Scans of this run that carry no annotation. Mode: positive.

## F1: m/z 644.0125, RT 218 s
[167.998,15]
[269.934,15]
[517.996,22]
[519.995,16]
[537.995,16]
[582.000,21]
[602.022,100]
[603.030,19]
[639.985,20]
[644.005,93]

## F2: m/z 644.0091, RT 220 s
[476.012,11]
[517.992,18]
[561.997,16]
[582.008,23]
[602.019,100]
[603.033,12]
[617.962,14]
[640.000,12]
[641.015,21]
[644.007,92]

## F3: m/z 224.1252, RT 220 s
[110.107,14]
[128.101,15]
[132.079,12]
[136.106,12]
[150.087,23]
[152.102,35]
[154.059,14]
[194.072,20]
[195.090,16]
[224.125,100]

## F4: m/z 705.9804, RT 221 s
[337.098,17]
[373.020,13]
[460.992,13]
[583.023,16]
[602.017,100]
[603.017,30]
[622.030,20]
[644.001,79]
[685.984,16]
[705.985,38]

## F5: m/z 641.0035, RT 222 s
[99.090,7]
[177.115,7]
[265.079,6]
[435.904,6]
[455.987,7]
[490.151,7]
[518.005,11]
[602.027,100]
[603.023,13]
[641.002,28]

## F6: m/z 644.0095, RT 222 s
[198.076,21]
[312.939,16]
[518.003,27]
[553.056,17]
[602.016,69]
[602.050,46]
[619.958,17]
[622.040,17]
[639.963,28]
[644.009,100]

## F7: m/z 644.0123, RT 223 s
[298.981,12]
[393.972,13]
[542.007,12]
[582.032,13]
[602.021,100]
[603.018,12]
[619.958,17]
[622.024,11]
[641.012,12]
[644.008,37]

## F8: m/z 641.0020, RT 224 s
[253.067,7]
[301.001,7]
[324.806,8]
[481.021,8]
[517.999,9]
[539.999,10]
[602.020,100]
[603.020,16]
[631.020,7]
[641.000,16]

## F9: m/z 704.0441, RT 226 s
[171.954,10]
[422.912,16]
[454.084,13]
[484.938,10]
[588.875,12]
[599.977,14]
[602.035,27]
[643.827,18]
[644.010,100]
[645.002,13]

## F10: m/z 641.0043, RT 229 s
[310.991,6]
[320.993,5]
[517.996,8]
[540.017,11]
[562.002,13]
[582.039,8]
[583.034,7]
[602.034,100]
[603.028,13]
[641.007,23]

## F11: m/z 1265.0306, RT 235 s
[211.093,8]
[548.636,6]
[644.004,100]
[644.096,15]
[645.012,15]
[710.588,8]
[787.007,10]
[847.337,8]
[923.509,7]
[1234.385,8]

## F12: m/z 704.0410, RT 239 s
[102.064,14]
[170.136,11]
[328.913,13]
[355.895,9]
[400.821,11]
[436.911,9]
[582.037,13]
[622.030,14]
[644.015,100]
[645.007,18]

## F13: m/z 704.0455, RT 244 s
[424.163,19]
[453.149,17]
[458.828,17]
[499.128,21]
[583.087,17]
[601.945,17]
[607.159,17]
[619.073,16]
[644.012,100]
[645.016,33]

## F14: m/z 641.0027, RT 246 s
[196.930,10]
[300.976,9]
[331.233,11]
[518.009,17]
[540.022,10]
[602.024,100]
[602.103,14]
[603.040,24]
[622.036,9]
[640.999,36]

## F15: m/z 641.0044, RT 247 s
[222.930,7]
[353.987,7]
[495.953,7]
[518.013,8]
[540.003,6]
[582.040,8]
[602.030,100]
[602.131,7]
[603.010,10]
[641.014,40]

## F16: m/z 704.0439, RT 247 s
[130.086,16]
[141.113,12]
[313.852,12]
[413.878,14]
[481.125,12]
[535.007,12]
[602.037,32]
[622.038,16]
[644.014,100]
[645.013,20]

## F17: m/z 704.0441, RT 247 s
[136.919,12]
[143.044,10]
[230.903,10]
[357.060,10]
[536.987,10]
[602.020,27]
[603.015,14]
[613.967,11]
[644.017,100]
[667.051,9]

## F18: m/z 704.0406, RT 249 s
[268.830,11]
[277.004,11]
[418.758,9]
[434.281,9]
[459.148,12]
[542.001,10]
[582.001,11]
[602.011,9]
[644.010,100]
[645.018,9]

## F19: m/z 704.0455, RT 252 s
[164.985,15]
[333.135,13]
[449.869,15]
[451.992,14]
[530.853,13]
[582.020,14]
[602.030,24]
[622.007,23]
[644.010,100]
[645.014,14]

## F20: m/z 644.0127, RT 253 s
[163.002,7]
[292.915,11]
[415.982,8]
[436.097,8]
[457.983,7]
[558.006,8]
[602.023,84]
[603.023,15]
[618.963,11]
[644.011,100]

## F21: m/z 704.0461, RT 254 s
[233.007,13]
[252.848,10]
[469.168,8]
[500.828,11]
[517.988,10]
[602.015,17]
[643.994,100]
[644.990,11]
[665.944,9]
[701.352,9]

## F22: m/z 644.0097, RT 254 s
[220.989,14]
[288.995,13]
[336.668,23]
[435.978,16]
[540.015,13]
[602.022,68]
[603.039,22]
[637.967,28]
[639.939,15]
[644.010,100]

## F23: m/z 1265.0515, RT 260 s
[382.807,9]
[512.791,12]
[565.870,9]
[632.872,10]
[643.936,11]
[644.001,100]
[645.025,25]
[655.997,9]
[1148.791,12]
[1165.991,11]

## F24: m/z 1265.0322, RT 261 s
[381.259,11]
[643.937,8]
[643.999,100]
[644.048,25]
[645.008,13]
[645.068,15]
[645.178,8]
[811.708,9]
[1011.986,8]
[1074.821,8]

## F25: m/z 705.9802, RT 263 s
[192.971,13]
[206.963,14]
[373.009,14]
[507.773,14]
[540.029,15]
[602.028,20]
[603.042,18]
[644.006,100]
[685.975,17]
[705.975,41]

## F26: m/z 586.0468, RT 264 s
[105.986,14]
[223.170,15]
[270.006,14]
[318.876,21]
[364.115,24]
[406.866,22]
[470.990,19]
[474.950,13]
[558.019,100]
[586.053,19]

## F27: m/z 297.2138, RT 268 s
[107.101,11]
[140.894,8]
[164.132,10]
[166.113,12]
[178.128,13]
[179.131,23]
[195.148,100]
[196.151,25]
[231.103,17]
[279.206,17]

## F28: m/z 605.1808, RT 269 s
[133.088,100]
[155.095,14]
[174.059,15]
[177.113,27]
[193.109,15]
[210.108,16]
[221.139,15]
[239.150,16]
[283.189,17]
[459.849,14]

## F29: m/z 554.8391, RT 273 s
[102.064,15]
[127.031,14]
[133.084,100]
[144.074,20]
[146.066,16]
[168.108,18]
[177.110,50]
[188.101,27]
[196.088,18]
[445.903,17]

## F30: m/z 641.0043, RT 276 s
[102.066,18]
[133.088,19]
[168.106,16]
[347.107,14]
[375.194,14]
[518.008,17]
[542.006,19]
[602.022,100]
[603.018,21]
[640.998,14]

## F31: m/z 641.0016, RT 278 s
[124.077,17]
[131.059,30]
[133.083,85]
[166.107,19]
[177.116,20]
[187.038,18]
[327.209,16]
[397.242,17]
[538.052,18]
[602.005,100]

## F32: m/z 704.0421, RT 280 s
[203.139,16]
[262.098,17]
[327.195,24]
[387.901,18]
[390.194,16]
[555.997,22]
[582.019,23]
[602.003,40]
[644.013,100]
[645.030,18]

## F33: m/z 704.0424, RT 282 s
[249.998,13]
[330.869,13]
[363.015,11]
[434.959,13]
[490.790,12]
[493.095,16]
[592.314,13]
[602.004,23]
[602.786,11]
[644.001,100]

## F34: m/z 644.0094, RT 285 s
[134.997,19]
[184.972,20]
[209.126,17]
[514.990,19]
[517.993,28]
[542.009,29]
[582.936,20]
[597.974,17]
[602.020,100]
[603.024,17]

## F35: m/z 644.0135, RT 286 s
[294.101,17]
[309.952,18]
[351.965,23]
[434.793,17]
[518.007,27]
[539.996,36]
[599.960,20]
[602.022,100]
[619.988,20]
[644.005,98]

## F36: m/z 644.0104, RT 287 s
[310.936,18]
[324.860,19]
[399.010,23]
[443.183,19]
[518.016,21]
[601.984,22]
[602.032,85]
[603.040,24]
[639.962,19]
[644.012,100]

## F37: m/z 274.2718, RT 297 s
[97.991,3]
[102.091,4]
[106.083,6]
[158.027,5]
[229.037,3]
[232.995,3]
[256.258,18]
[257.263,12]
[258.268,3]
[274.270,100]

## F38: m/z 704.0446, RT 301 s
[170.847,16]
[299.980,13]
[320.833,18]
[385.096,14]
[390.780,15]
[536.752,13]
[562.950,14]
[594.051,16]
[644.018,100]
[678.001,13]

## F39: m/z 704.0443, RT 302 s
[180.882,15]
[265.809,8]
[288.917,10]
[365.131,10]
[428.245,13]
[602.017,10]
[603.068,11]
[607.049,10]
[622.032,14]
[644.011,100]

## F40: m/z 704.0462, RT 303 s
[135.081,15]
[393.036,13]
[441.921,14]
[474.017,11]
[549.286,12]
[590.057,13]
[602.053,11]
[644.005,100]
[645.004,23]
[685.972,12]

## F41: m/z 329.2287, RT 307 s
[147.030,9]
[186.085,12]
[197.045,16]
[226.881,17]
[240.917,16]
[263.086,17]
[282.202,9]
[302.081,10]
[313.169,16]
[329.225,100]

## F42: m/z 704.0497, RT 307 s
[221.026,12]
[391.015,11]
[398.982,16]
[418.979,11]
[438.044,15]
[512.057,16]
[545.010,15]
[622.040,15]
[644.016,100]
[645.018,27]

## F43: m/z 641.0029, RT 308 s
[123.116,9]
[139.079,8]
[237.019,7]
[239.287,7]
[321.245,10]
[435.972,8]
[537.137,8]
[542.001,9]
[602.026,100]
[603.022,20]

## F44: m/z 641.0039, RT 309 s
[240.125,16]
[320.974,17]
[324.820,15]
[347.989,16]
[349.016,13]
[378.198,15]
[432.803,15]
[602.016,100]
[603.016,34]
[604.002,16]

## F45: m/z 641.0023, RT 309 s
[136.915,11]
[147.029,11]
[167.055,8]
[267.982,12]
[329.062,8]
[369.019,9]
[500.242,8]
[550.239,8]
[602.023,100]
[603.028,27]

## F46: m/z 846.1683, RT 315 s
[95.012,9]
[223.128,8]
[225.148,17]
[226.155,5]
[480.796,7]
[589.127,5]
[616.119,5]
[624.068,5]
[644.007,100]
[645.022,16]

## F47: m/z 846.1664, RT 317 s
[225.139,18]
[227.017,8]
[249.922,8]
[517.086,10]
[583.349,9]
[639.951,6]
[644.002,100]
[645.018,14]
[646.027,9]
[731.104,7]

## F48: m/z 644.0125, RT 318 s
[123.042,13]
[224.143,10]
[275.006,11]
[317.067,10]
[338.068,10]
[530.992,13]
[560.289,10]
[602.024,100]
[602.998,10]
[644.015,54]

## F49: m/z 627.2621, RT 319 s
[157.102,10]
[195.108,10]
[361.197,11]
[364.941,16]
[415.973,11]
[507.237,11]
[623.055,20]
[624.037,100]
[625.011,16]
[625.047,23]

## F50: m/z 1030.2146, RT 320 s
[272.921,13]
[311.813,10]
[335.141,11]
[341.995,11]
[409.187,100]
[409.235,11]
[413.774,13]
[824.920,11]
[924.971,10]
[948.211,12]

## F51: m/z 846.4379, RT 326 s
[111.042,19]
[119.082,53]
[135.080,53]
[226.949,18]
[281.135,31]
[416.208,18]
[437.191,100]
[437.242,21]
[545.051,15]
[622.029,26]

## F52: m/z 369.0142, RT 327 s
[123.994,51]
[199.964,67]
[229.109,66]
[259.971,100]
[269.138,58]
[270.973,59]
[289.097,48]
[300.988,57]
[307.999,59]
[309.992,64]

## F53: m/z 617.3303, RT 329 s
[227.989,29]
[240.171,34]
[406.847,27]
[413.973,30]
[415.967,37]
[475.992,29]
[477.986,67]
[540.004,100]
[558.014,70]
[602.024,31]

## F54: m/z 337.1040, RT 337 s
[105.033,93]
[119.870,29]
[149.059,40]
[150.068,69]
[160.996,49]
[178.986,38]
[179.008,55]
[215.033,100]
[249.148,30]
[272.840,29]

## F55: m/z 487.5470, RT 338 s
[105.030,49]
[160.986,96]
[186.041,50]
[197.014,100]
[249.044,53]
[267.048,99]
[268.056,54]
[433.072,97]
[435.070,54]
[487.553,83]

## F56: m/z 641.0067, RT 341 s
[330.990,19]
[398.971,18]
[436.910,18]
[446.839,18]
[578.012,18]
[578.971,23]
[582.037,17]
[602.021,100]
[603.018,41]
[619.980,23]

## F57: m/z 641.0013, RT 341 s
[129.065,25]
[143.069,24]
[194.865,22]
[393.995,22]
[435.994,21]
[522.015,20]
[602.041,100]
[602.975,20]
[603.009,20]
[604.006,23]

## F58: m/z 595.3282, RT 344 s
[317.147,69]
[318.152,27]
[335.157,100]
[336.157,31]
[353.169,25]
[353.206,14]
[381.105,13]
[462.988,13]
[501.551,13]
[595.331,96]

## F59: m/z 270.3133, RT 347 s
[156.154,3]
[158.028,2]
[158.161,4]
[158.188,65]
[158.891,2]
[159.194,14]
[186.827,2]
[207.133,5]
[212.063,4]
[270.312,100]

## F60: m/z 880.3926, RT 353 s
[115.955,12]
[191.053,11]
[377.730,13]
[389.899,10]
[485.095,12]
[554.976,12]
[761.345,12]
[766.420,9]
[820.366,24]
[880.393,100]

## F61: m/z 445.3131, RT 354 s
[173.091,9]
[178.158,9]
[178.948,7]
[207.031,8]
[247.122,7]
[305.149,7]
[305.953,8]
[326.022,11]
[437.187,12]
[445.314,100]

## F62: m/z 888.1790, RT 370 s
[255.159,12]
[267.155,100]
[269.166,15]
[279.204,13]
[305.172,14]
[644.011,49]
[645.000,21]
[645.046,17]
[706.773,12]
[706.996,16]

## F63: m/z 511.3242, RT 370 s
[153.019,14]
[189.003,16]
[203.180,15]
[207.014,15]
[231.160,14]
[236.908,17]
[245.166,15]
[267.152,100]
[293.116,18]
[355.034,18]

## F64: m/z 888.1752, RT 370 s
[149.038,12]
[252.920,9]
[256.051,9]
[267.156,100]
[268.154,22]
[351.241,9]
[382.684,9]
[402.237,10]
[644.013,53]
[780.136,8]

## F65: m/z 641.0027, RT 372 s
[95.047,23]
[307.095,21]
[321.089,26]
[326.200,24]
[329.028,24]
[430.981,29]
[481.004,24]
[602.019,100]
[603.008,20]
[641.001,24]

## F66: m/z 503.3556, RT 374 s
[117.955,13]
[124.884,35]
[167.046,14]
[210.963,16]
[248.096,15]
[275.114,12]
[281.866,15]
[294.127,10]
[345.197,14]
[503.351,100]

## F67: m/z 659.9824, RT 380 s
[285.165,5]
[325.665,5]
[365.136,100]
[366.143,24]
[367.145,7]
[423.684,14]
[441.179,6]
[471.326,5]
[535.047,6]
[585.023,5]

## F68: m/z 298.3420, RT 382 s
[128.053,53]
[141.906,31]
[158.194,74]
[184.209,42]
[184.226,33]
[186.223,100]
[187.230,25]
[244.027,26]
[281.187,26]
[289.757,18]

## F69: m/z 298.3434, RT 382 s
[158.189,12]
[160.202,7]
[186.214,9]
[187.219,9]
[198.091,5]
[228.121,6]
[233.910,5]
[237.152,7]
[256.260,9]
[298.348,100]

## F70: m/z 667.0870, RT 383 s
[180.109,3]
[193.017,3]
[269.008,3]
[477.992,9]
[540.016,11]
[558.034,3]
[622.031,100]
[622.966,4]
[623.036,14]
[624.040,4]

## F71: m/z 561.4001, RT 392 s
[167.087,13]
[171.044,16]
[179.079,15]
[209.923,11]
[227.106,13]
[247.197,11]
[339.230,14]
[395.189,12]
[415.152,12]
[561.401,100]

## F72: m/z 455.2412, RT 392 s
[137.062,10]
[172.036,10]
[210.081,21]
[218.164,11]
[236.162,14]
[272.047,10]
[312.112,11]
[316.103,10]
[369.258,11]
[455.247,100]

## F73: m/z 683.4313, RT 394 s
[232.019,10]
[233.071,10]
[248.133,13]
[292.225,10]
[315.200,10]
[347.236,10]
[392.829,9]
[611.357,11]
[637.270,9]
[683.440,100]

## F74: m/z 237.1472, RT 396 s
[98.069,14]
[107.047,100]
[108.050,13]
[121.067,10]
[136.112,13]
[137.094,12]
[149.057,32]
[163.111,35]
[178.123,26]
[198.084,15]

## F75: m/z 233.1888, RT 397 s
[133.063,6]
[133.100,10]
[143.092,5]
[161.094,14]
[173.095,6]
[175.105,5]
[201.126,17]
[217.156,78]
[218.160,21]
[233.187,100]

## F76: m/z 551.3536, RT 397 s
[109.117,10]
[156.071,9]
[171.064,11]
[382.792,10]
[400.049,8]
[435.208,9]
[455.985,8]
[508.609,14]
[513.145,8]
[551.355,100]

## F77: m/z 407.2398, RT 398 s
[149.093,9]
[167.110,15]
[213.105,14]
[226.955,6]
[235.091,8]
[295.111,27]
[323.180,6]
[347.214,35]
[348.225,11]
[407.240,100]

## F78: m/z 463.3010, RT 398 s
[169.079,11]
[215.086,7]
[232.132,11]
[337.161,6]
[385.166,5]
[394.191,8]
[411.198,6]
[421.206,6]
[461.254,6]
[463.302,100]

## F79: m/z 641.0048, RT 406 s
[171.006,82]
[244.023,100]
[281.219,75]
[286.993,84]
[430.994,67]
[449.288,78]
[461.299,83]
[622.057,92]
[637.323,84]
[637.366,74]

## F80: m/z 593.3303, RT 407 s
[99.985,5]
[140.059,7]
[176.083,5]
[185.134,5]
[186.866,4]
[298.174,4]
[341.914,6]
[422.097,6]
[447.213,4]
[593.330,100]

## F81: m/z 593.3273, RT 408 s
[167.060,14]
[259.029,12]
[261.007,13]
[314.079,10]
[324.148,11]
[331.138,10]
[529.231,10]
[532.333,12]
[575.545,12]
[593.331,100]

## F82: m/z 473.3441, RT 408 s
[134.995,16]
[160.950,10]
[222.078,14]
[268.037,12]
[283.076,10]
[289.976,12]
[307.082,18]
[396.204,13]
[414.217,10]
[473.346,100]

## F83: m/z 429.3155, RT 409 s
[135.058,12]
[161.989,12]
[169.086,15]
[176.871,12]
[195.992,12]
[218.991,9]
[226.839,11]
[305.185,8]
[381.158,14]
[429.316,100]

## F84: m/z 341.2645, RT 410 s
[151.056,19]
[174.068,14]
[191.060,11]
[191.141,22]
[192.137,19]
[247.962,7]
[262.981,9]
[325.220,13]
[326.229,13]
[341.263,100]

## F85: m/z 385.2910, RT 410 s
[158.118,12]
[223.069,9]
[237.120,9]
[261.988,6]
[303.183,11]
[324.321,18]
[338.174,7]
[383.165,8]
[383.279,6]
[385.289,100]

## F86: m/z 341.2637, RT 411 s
[131.090,14]
[175.105,4]
[191.147,21]
[194.043,14]
[300.281,11]
[341.264,100]

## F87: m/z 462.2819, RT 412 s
[135.117,13]
[163.111,14]
[190.124,20]
[208.133,41]
[230.119,12]
[279.154,14]
[288.114,14]
[350.157,15]
[402.256,16]
[462.284,100]

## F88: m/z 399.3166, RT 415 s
[140.007,49]
[165.086,56]
[193.069,98]
[205.097,53]
[212.888,55]
[246.924,64]
[287.123,54]
[320.054,53]
[354.030,92]
[359.203,100]

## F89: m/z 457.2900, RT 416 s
[121.094,9]
[145.106,9]
[148.074,13]
[294.723,9]
[305.106,11]
[341.043,8]
[359.193,13]
[401.190,12]
[416.263,7]
[457.291,100]

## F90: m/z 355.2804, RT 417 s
[99.056,13]
[113.074,13]
[117.071,13]
[179.141,14]
[189.122,12]
[202.107,11]
[217.038,10]
[224.806,10]
[311.189,11]
[355.280,100]

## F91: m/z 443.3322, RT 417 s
[118.996,3]
[193.010,2]
[215.069,3]
[237.116,7]
[277.068,4]
[280.811,3]
[377.197,3]
[409.205,3]
[441.212,3]
[443.333,100]

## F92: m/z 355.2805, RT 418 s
[96.997,17]
[117.068,9]
[136.099,9]
[165.089,10]
[182.116,10]
[200.123,9]
[254.863,11]
[259.172,9]
[280.976,10]
[355.281,100]

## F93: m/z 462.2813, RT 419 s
[145.102,26]
[146.104,15]
[208.137,23]
[226.143,24]
[275.097,15]
[350.156,23]
[355.226,16]
[402.255,39]
[403.309,16]
[462.283,100]

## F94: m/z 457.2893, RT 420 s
[107.037,5]
[163.076,4]
[181.099,5]
[190.121,18]
[203.104,6]
[208.992,8]
[226.141,4]
[282.183,8]
[369.220,7]
[457.290,100]

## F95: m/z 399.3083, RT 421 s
[157.991,9]
[221.161,9]
[231.100,6]
[341.173,9]
[342.189,8]
[350.940,8]
[357.144,8]
[373.943,7]
[397.226,13]
[399.305,100]

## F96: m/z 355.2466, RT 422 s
[97.104,42]
[109.100,70]
[111.060,33]
[137.092,100]
[162.089,31]
[165.091,44]
[175.149,43]
[183.101,53]
[274.331,33]
[335.253,27]

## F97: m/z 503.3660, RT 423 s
[117.093,22]
[127.074,41]
[133.099,100]
[149.095,85]
[153.089,36]
[157.118,37]
[171.101,38]
[189.115,33]
[217.151,38]
[256.169,25]

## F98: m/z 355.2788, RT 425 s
[95.077,15]
[117.074,12]
[133.061,10]
[167.995,10]
[173.067,19]
[193.047,10]
[199.182,10]
[274.097,10]
[302.057,10]
[355.280,100]

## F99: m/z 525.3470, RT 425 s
[117.089,5]
[162.023,5]
[235.130,4]
[294.175,4]
[313.200,5]
[355.279,4]
[449.290,6]
[450.284,6]
[522.839,7]
[525.348,100]

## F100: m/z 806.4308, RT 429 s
[169.129,14]
[310.276,12]
[312.193,12]
[317.173,12]
[372.209,12]
[390.231,13]
[626.364,12]
[746.424,16]
[747.402,12]
[806.431,100]

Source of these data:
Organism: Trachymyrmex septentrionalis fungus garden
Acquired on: maXis
Study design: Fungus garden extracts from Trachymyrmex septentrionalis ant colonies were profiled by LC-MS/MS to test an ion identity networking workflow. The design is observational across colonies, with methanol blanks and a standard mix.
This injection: latitude and longitude as deposited: 34.92 N, 79.35 W; material: fungus garden; extract: dichloromethane-methanol 2:1; method: reverse phase C18, ESI positive, maXis Q-TOF
Study: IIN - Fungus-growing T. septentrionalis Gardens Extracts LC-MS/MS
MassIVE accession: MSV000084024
